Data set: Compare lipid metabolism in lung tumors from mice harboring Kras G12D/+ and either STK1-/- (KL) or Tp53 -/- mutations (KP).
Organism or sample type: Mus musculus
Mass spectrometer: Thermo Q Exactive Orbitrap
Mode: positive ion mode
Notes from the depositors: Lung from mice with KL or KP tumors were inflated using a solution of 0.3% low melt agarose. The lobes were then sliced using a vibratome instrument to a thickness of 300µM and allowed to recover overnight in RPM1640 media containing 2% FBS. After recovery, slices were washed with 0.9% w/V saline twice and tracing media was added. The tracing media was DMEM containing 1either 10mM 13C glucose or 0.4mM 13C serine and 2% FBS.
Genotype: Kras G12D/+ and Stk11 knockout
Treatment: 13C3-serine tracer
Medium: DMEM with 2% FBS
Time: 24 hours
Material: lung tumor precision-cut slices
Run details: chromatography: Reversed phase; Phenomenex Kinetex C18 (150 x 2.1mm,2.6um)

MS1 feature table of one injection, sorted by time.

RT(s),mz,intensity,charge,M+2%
791,681.485,8.2e5,-,-
791,825.684,7.0e6,1,21
791,913.842,3.2e6,-,-
791,827.662,2.1e6,-,-
791,1028.865,1.3e6,-,-
791,1031.881,1.1e6,-,-
791,937.797,6.6e5,-,-
792,914.664,5.7e6,1,20
792,912.804,1.6e6,-,-
792,960.735,1.5e6,1,-
792,818.701,9.3e5,-,-
792,665.511,7.2e6,1,-
792,1098.774,2.6e6,1,28
792,802.573,2.2e6,1,-
792,837.764,1.8e6,-,-
792,1276.354,1.4e6,1,105
792,820.739,8.6e5,-,-
793,618.546,6.9e6,1,-
793,698.255,3.8e6,1,39
793,663.565,2.0e6,-,-
793,620.597,1.7e6,1,-
793,640.530,9.1e5,-,-
793,718.538,8.4e5,-,-
793,940.832,8.1e5,-,-
793,796.739,7.0e5,-,-
793,1001.838,6.8e5,-,-
793,815.554,6.1e5,-,-
793,1030.879,1.4e6,-,-
793,626.572,1.2e6,-,-
793,835.758,1.1e6,-,-
793,693.545,1.0e6,-,-
793,808.613,9.2e5,-,-
793,693.628,8.2e5,-,-
793,1000.759,7.1e5,-,-
794,710.572,7.1e6,1,16
794,664.624,3.9e6,1,-
794,766.655,2.6e6,1,28
794,666.545,1.8e6,1,-
794,838.768,1.3e6,-,-
794,1029.867,9.4e5,-,-
794,954.751,8.6e5,-,-
794,856.787,6.8e5,-,-
794,877.725,6.3e5,-,-
794,603.572,7.1e6,1,9
794,929.832,4.9e6,-,-
794,598.540,4.1e6,-,-
794,912.838,3.7e6,-,-
794,1075.777,2.6e6,1,-
794,806.648,1.3e6,-,-
794,1136.804,1.3e6,1,-
794,977.835,9.8e5,-,-
794,934.785,8.4e5,-,-
794,959.867,7.9e5,-,-
794,608.527,6.7e5,-,-
794,881.827,6.1e5,-,-
795,775.668,1.8e6,-,-
795,860.804,1.7e6,-,-
795,776.672,1.5e6,-,-
795,563.503,5.4e6,1,-
795,745.621,1.1e6,-,-
795,614.587,1.0e6,-,-
795,887.780,9.5e5,-,-
795,903.733,6.6e5,-,-
796,641.512,6.5e6,1,-
796,616.530,6.2e6,1,-
796,954.849,4.6e6,1,-
796,1074.774,4.0e6,-,-
796,732.591,3.8e6,1,-
796,930.830,2.5e6,-,-
796,834.754,2.0e6,-,-
796,599.544,1.8e6,-,-
796,884.801,1.5e6,-,-
796,673.592,1.3e6,1,-
796,718.610,1.3e6,1,-
796,632.597,1.2e6,1,-
796,913.805,1.0e6,-,-
796,889.804,9.8e5,-,-
796,878.790,9.1e5,-,-
796,757.555,9.0e5,-,-
796,951.741,8.9e5,-,-
796,902.759,8.6e5,-,-
796,657.485,7.7e5,-,-
796,892.815,7.5e5,-,-
796,583.508,6.8e5,-,-
796,615.590,6.5e5,-,-
796,926.817,7.1e6,-,-
796,846.637,2.6e6,1,-
796,669.545,2.5e6,-,-
796,695.574,1.7e6,1,-
796,784.613,1.7e6,-,-
796,691.527,8.6e5,-,-
796,1007.882,8.4e5,1,-
796,932.865,6.8e5,-,-
797,828.647,8.7e5,-,-
797,792.671,4.4e6,1,-
797,801.685,3.4e6,1,44
797,651.535,1.3e6,1,-
797,832.663,1.2e6,-,-
797,648.556,8.7e5,-,-
797,648.629,8.3e5,-,-
797,784.584,8.1e5,-,-
797,1125.793,7.5e5,-,-
797,909.813,6.8e5,-,-
798,850.668,3.2e6,1,-
798,1050.774,1.3e6,1,-
798,630.618,1.3e6,1,-
798,670.548,1.2e6,-,-
799,771.638,6.3e6,1,17
799,1574.330,1.1e6,1,63
799,643.548,1.3e6,-,-
799,794.676,1.3e6,-,-
799,888.647,6.8e5,-,-
800,1600.346,5.9e6,1,61
800,1548.251,1.4e6,-,-
800,668.560,7.7e5,-,-
800,1635.417,7.0e5,-,-
800,830.606,1.6e6,-,-
800,852.646,1.6e6,1,-
800,831.607,1.5e6,-,-
800,552.571,7.7e5,-,-
801,594.581,2.8e6,1,-
801,630.546,1.6e6,1,-
801,1594.269,1.3e6,1,-
801,1026.773,9.1e5,-,-
801,799.639,7.3e5,-,-
801,821.736,6.6e5,-,-
801,520.509,6.2e5,-,-
802,576.571,3.2e6,1,-
802,1636.422,8.2e5,1,-
802,825.748,7.3e5,-,-
802,1549.252,6.8e5,-,-
802,736.588,1.1e6,-,-
803,1593.266,1.2e6,-,-
803,1547.245,1.1e6,-,-
803,818.698,9.8e5,-,-
803,1603.306,9.5e5,1,-
803,1648.343,6.6e5,-,-
803,1681.346,6.3e5,-,-
803,824.746,3.2e6,-,-
803,851.640,2.2e6,-,-
803,1679.340,9.3e5,-,-
804,837.671,4.6e6,1,-
804,848.651,3.7e6,1,-
804,618.545,2.4e6,1,-
804,940.680,1.0e6,-,-
804,888.646,9.1e5,-,-
804,776.560,7.8e5,-,-
804,1027.776,7.2e5,-,-
804,1005.868,6.4e5,-,-
804,824.614,5.1e6,1,25
804,648.556,1.2e6,-,-
804,757.594,1.2e6,-,-
804,737.591,7.4e5,-,-
804,798.638,6.8e5,-,-
804,978.752,6.5e5,-,-
805,626.635,1.2e6,-,-
805,608.624,9.1e5,-,-
805,922.716,6.3e5,-,-
805,594.545,6.3e5,-,-
805,806.607,4.6e6,1,-
805,930.849,7.7e5,-,-
805,644.561,7.4e5,-,-
805,750.543,6.8e5,-,-
805,794.643,6.8e5,-,-
806,756.589,2.0e6,-,-
806,649.623,8.0e5,-,-
806,933.867,9.9e5,-,-
806,882.753,9.1e5,-,-
807,611.560,2.8e6,1,-
807,646.598,2.4e6,1,-
807,874.669,2.4e6,1,-
807,774.601,1.8e6,1,-
807,578.513,1.6e6,-,-
807,651.553,1.5e6,1,-
807,839.635,1.0e6,-,-
807,850.633,8.3e5,-,-
807,740.523,6.8e5,-,-
807,953.746,6.2e5,-,-
807,882.791,5.9e6,1,-
807,1155.048,1.0e6,1,-
807,808.613,8.5e5,-,-
807,629.571,8.2e5,-,-
807,561.524,6.6e5,-,-
807,820.740,6.4e5,-,-
808,1160.002,3.7e6,1,35
808,607.469,2.3e6,1,-
808,589.519,1.3e6,1,-
808,802.660,7.4e5,-,-
808,750.543,6.2e5,-,-
808,920.708,3.4e6,-,-
808,811.605,1.3e6,1,-
808,819.658,9.0e5,-,-
809,782.606,3.6e6,-,-
809,600.519,2.6e6,-,-
809,624.556,2.1e6,1,-
809,904.794,1.1e6,-,-
809,838.675,7.8e5,-,-
809,531.462,6.1e5,-,-
810,509.493,5.7e6,1,12
810,527.503,4.5e6,1,-
